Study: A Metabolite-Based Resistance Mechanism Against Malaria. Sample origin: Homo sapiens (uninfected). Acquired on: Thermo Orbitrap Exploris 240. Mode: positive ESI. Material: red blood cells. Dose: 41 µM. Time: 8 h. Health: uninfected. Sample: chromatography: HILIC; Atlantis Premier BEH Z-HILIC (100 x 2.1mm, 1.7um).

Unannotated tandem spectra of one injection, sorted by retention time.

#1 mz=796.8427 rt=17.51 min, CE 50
492.9027, Intensität 469
524.2434, Intensität 474
654.3555, Intensität 643
706.4098, Intensität 548
744.6271, Intensität 662
767.4407, Intensität 999

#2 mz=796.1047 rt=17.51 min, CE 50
84.0805, Intensität 601
86.0962, Intensität 376
110.0716, Intensität 999
120.0816, Intensität 313
213.0965, Intensität 255

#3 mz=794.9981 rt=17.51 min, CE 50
94.9811, Intensität 657
95.0095, Intensität 999
101.9423, Intensität 727
188.8481, Intensität 776
389.6787, Intensität 715
776.3506, Intensität 796

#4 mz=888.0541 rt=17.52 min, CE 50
111.0710, Intensität 803
142.8695, Intensität 999
219.2460, Intensität 776
364.0575, Intensität 830
733.3980, Intensität 904

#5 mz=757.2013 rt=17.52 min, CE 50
469.3625, Intensität 999
535.7989, Intensität 768
564.4399, Intensität 800
744.4031, Intensität 873

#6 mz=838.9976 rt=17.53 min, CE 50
115.0519, Intensität 963
175.9576, Intensität 999
566.0342, Intensität 836
785.4417, Intensität 877

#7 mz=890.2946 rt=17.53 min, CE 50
400.3932, Intensität 437
590.0695, Intensität 382
654.3538, Intensität 736
749.4445, Intensität 468
767.4522, Intensität 999
826.4443, Intensität 425

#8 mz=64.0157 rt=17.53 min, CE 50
42.0949, Intensität 999
53.8444, Intensität 952

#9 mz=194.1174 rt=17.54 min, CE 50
58.0652, Intensität 303
107.0491, Intensität 248
135.0439, Intensität 999
194.1179, Intensität 604

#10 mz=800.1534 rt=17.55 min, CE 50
84.0805, Intensität 654
86.0965, Intensität 518
110.0714, Intensität 999
129.1024, Intensität 553
305.9576, Intensität 360
424.5099, Intensität 357

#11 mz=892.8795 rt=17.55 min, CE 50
110.0711, Intensität 999
120.0806, Intensität 239
129.1022, Intensität 191
208.6252, Intensität 92
228.4276, Intensität 129

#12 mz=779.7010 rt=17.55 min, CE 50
660.6516, Intensität 999
737.4499, Intensität 975

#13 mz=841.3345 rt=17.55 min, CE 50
498.4534, Intensität 497
544.2982, Intensität 489
654.3558, Intensität 823
767.4402, Intensität 999
819.4415, Intensität 647

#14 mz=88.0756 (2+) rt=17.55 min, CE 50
42.0378, Intensität 43
43.0178, Intensität 201
43.0543, Intensität 73
45.8972, Intensität 48
48.8204, Intensität 47
70.0651, Intensität 527
71.0496, Intensität 62
73.9051, Intensität 53
79.0808, Intensität 49
80.6084, Intensität 56
88.0756, Intensität 999
95.8061, Intensität 51
146.6568, Intensität 48

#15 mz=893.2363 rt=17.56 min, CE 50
403.7503, Intensität 668
431.0410, Intensität 766
445.0558, Intensität 959
491.6454, Intensität 779
525.3984, Intensität 683
532.5910, Intensität 860
548.2730, Intensität 927
572.2138, Intensität 676
573.5670, Intensität 909
588.3275, Intensität 880
603.4020, Intensität 730
641.2574, Intensität 760
699.3281, Intensität 835
710.6963, Intensität 737
713.1186, Intensität 781
741.9730, Intensität 999
786.7413, Intensität 889
852.2161, Intensität 958

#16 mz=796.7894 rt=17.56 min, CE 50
446.2376, Intensität 999

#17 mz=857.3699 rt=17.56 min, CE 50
408.8639, Intensität 679
848.2289, Intensität 999

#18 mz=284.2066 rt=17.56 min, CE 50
81.4437, Intensität 810
97.7510, Intensität 999
126.5312, Intensität 947
132.4008, Intensität 845
189.8549, Intensität 788

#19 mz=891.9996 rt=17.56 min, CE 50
110.0711, Intensität 999
120.0812, Intensität 182
129.1023, Intensität 283

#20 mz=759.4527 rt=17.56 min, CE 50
84.0808, Intensität 999
86.0965, Intensität 493
110.0715, Intensität 837
136.0274, Intensität 448
149.0450, Intensität 526
530.5524, Intensität 446

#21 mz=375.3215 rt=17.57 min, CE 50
64.3116, Intensität 812
67.1450, Intensität 768
73.4344, Intensität 997
74.2887, Intensität 824
75.9326, Intensität 999
106.0986, Intensität 979
117.4340, Intensität 865
206.4897, Intensität 866
315.2205, Intensität 885

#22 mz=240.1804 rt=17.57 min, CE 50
62.9639, Intensität 902
72.0952, Intensität 970
136.0380, Intensität 999
144.9635, Intensität 894

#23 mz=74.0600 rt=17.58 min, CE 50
46.0651, Intensität 999

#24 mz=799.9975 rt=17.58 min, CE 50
84.0809, Intensität 699
96.1267, Intensität 275
110.0715, Intensität 999
129.1031, Intensität 295
140.0972, Intensität 326
185.2344, Intensität 295

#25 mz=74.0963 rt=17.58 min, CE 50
46.0651, Intensität 115
74.0964, Intensität 999

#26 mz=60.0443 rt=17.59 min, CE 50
42.0337, Intensität 22
43.0178, Intensität 356
60.0443, Intensität 999

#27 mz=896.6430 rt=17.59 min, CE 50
110.0714, Intensität 999
120.0806, Intensität 373
143.8742, Intensität 341
178.0177, Intensität 325
764.4387, Intensität 369

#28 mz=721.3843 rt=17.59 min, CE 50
110.0714, Intensität 999
132.1282, Intensität 714
168.9947, Intensität 599
259.0284, Intensität 649
292.2900, Intensität 570

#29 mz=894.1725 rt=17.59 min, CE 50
110.0715, Intensität 999
127.4393, Intensität 295
129.1027, Intensität 453
145.5274, Intensität 307
182.4041, Intensität 308
194.4665, Intensität 338
228.4230, Intensität 371
266.5519, Intensität 377
891.3006, Intensität 371

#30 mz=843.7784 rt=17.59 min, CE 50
110.0712, Intensität 999
120.0814, Intensität 259
129.1028, Intensität 283
153.8643, Intensität 191

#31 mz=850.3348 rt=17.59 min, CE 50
94.1391, Intensität 526
110.0715, Intensität 999
672.8461, Intensität 586

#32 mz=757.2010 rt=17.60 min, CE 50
84.0808, Intensität 815
85.8942, Intensität 343
86.0960, Intensität 579
110.0717, Intensität 999
120.0809, Intensität 635
144.0404, Intensität 351
213.2543, Intensität 365
289.1653, Intensität 344
340.3878, Intensität 313
359.4136, Intensität 347

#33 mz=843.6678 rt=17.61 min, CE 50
95.0597, Intensität 429
110.0716, Intensität 999
132.1429, Intensität 402
144.9372, Intensität 358
171.8528, Intensität 348
231.7495, Intensität 348
380.2435, Intensität 325

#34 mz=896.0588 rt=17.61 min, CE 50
110.0710, Intensität 999
120.0805, Intensität 804
148.9563, Intensität 699
243.2522, Intensität 670
572.7093, Intensität 745

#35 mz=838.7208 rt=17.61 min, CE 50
90.7033, Intensität 871
224.8298, Intensität 999
277.7782, Intensität 962

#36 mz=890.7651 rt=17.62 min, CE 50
467.1965, Intensität 809
610.3784, Intensität 999

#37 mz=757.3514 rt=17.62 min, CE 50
84.0808, Intensität 733
110.0313, Intensität 484
110.0714, Intensität 999
118.0137, Intensität 410
174.1666, Intensität 390

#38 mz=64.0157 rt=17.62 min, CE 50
51.6717, Intensität 759
59.8496, Intensität 999

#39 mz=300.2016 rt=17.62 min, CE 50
50.2402, Intensität 979
108.6418, Intensität 979
125.2895, Intensität 999

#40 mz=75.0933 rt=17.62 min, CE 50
46.0651, Intensität 868
47.0684, Intensität 999
48.8946, Intensität 169
56.5816, Intensität 178

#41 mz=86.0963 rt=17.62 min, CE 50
48.5887, Intensität 571
86.0968, Intensität 999

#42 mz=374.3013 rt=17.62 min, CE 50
53.7565, Intensität 953
60.3048, Intensität 884
92.1210, Intensität 999
144.7378, Intensität 937
178.4686, Intensität 900
196.5684, Intensität 891
272.0746, Intensität 781

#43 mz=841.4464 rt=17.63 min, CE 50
841.2237, Intensität 999
1152.9852, Intensität 719

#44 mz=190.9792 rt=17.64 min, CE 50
65.6086, Intensität 478
72.2288, Intensität 556
86.8481, Intensität 515
96.5967, Intensität 425
105.9632, Intensität 999

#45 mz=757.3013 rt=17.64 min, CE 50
83.6921, Intensität 915
94.1934, Intensität 980
114.2311, Intensität 909
121.7378, Intensität 999

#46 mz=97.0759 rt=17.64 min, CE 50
58.5561, Intensität 139
58.9082, Intensität 122
79.4793, Intensität 117
92.7302, Intensität 134
97.0760, Intensität 999

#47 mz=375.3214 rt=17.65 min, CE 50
50.3851, Intensität 752
50.7100, Intensität 872
51.7865, Intensität 944
96.6436, Intensität 792
197.3705, Intensität 999

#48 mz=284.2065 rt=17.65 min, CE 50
62.7479, Intensität 812
85.6329, Intensität 999
169.6773, Intensität 916
179.6504, Intensität 716
234.9373, Intensität 716
235.0245, Intensität 748

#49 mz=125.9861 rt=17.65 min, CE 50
40.3614, Intensität 524
48.0420, Intensität 596
53.5611, Intensität 467
65.3328, Intensität 492
70.3154, Intensität 510
71.5610, Intensität 474
108.0447, Intensität 999

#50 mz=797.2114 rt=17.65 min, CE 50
625.3654, Intensität 999

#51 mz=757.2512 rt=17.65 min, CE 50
110.0713, Intensität 852
120.0813, Intensität 645
228.4296, Intensität 999
505.2123, Intensität 607

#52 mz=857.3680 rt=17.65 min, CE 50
99.1939, Intensität 883
228.4191, Intensität 999
376.8025, Intensität 991
447.1427, Intensität 974

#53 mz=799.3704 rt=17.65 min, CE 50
134.0544, Intensität 879
202.8806, Intensität 925
275.8296, Intensität 887
343.0902, Intensität 918
353.9944, Intensität 977
376.2469, Intensität 950
409.6835, Intensität 971
431.4743, Intensität 934
458.0291, Intensität 888
580.1508, Intensität 907
600.1342, Intensität 916
615.2708, Intensität 969
638.9271, Intensität 900
648.3189, Intensität 878
670.7556, Intensität 999
736.6045, Intensität 924
750.9434, Intensität 944
774.4675, Intensität 968

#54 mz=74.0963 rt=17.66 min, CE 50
46.0651, Intensität 105
74.0964, Intensität 999

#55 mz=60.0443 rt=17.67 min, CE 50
42.0338, Intensität 21
43.0178, Intensität 359
60.0443, Intensität 999

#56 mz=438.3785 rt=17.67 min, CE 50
66.9835, Intensität 790
89.0595, Intensität 999
151.1176, Intensität 761
176.0199, Intensität 945
260.2252, Intensität 784

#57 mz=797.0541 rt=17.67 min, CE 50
110.0714, Intensität 999
129.1022, Intensität 531
151.0666, Intensität 299
326.1305, Intensität 390
349.9151, Intensität 321
577.9264, Intensität 329

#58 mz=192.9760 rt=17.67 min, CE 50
47.6435, Intensität 999
49.6320, Intensität 879
54.6095, Intensität 838
59.1429, Intensität 846
166.2636, Intensität 939
174.5727, Intensität 917

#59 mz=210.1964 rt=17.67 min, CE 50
50.5403, Intensität 669
70.8620, Intensität 768
92.9455, Intensität 665
139.1237, Intensität 999

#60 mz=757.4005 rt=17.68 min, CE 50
401.3401, Intensität 999
465.9993, Intensität 999
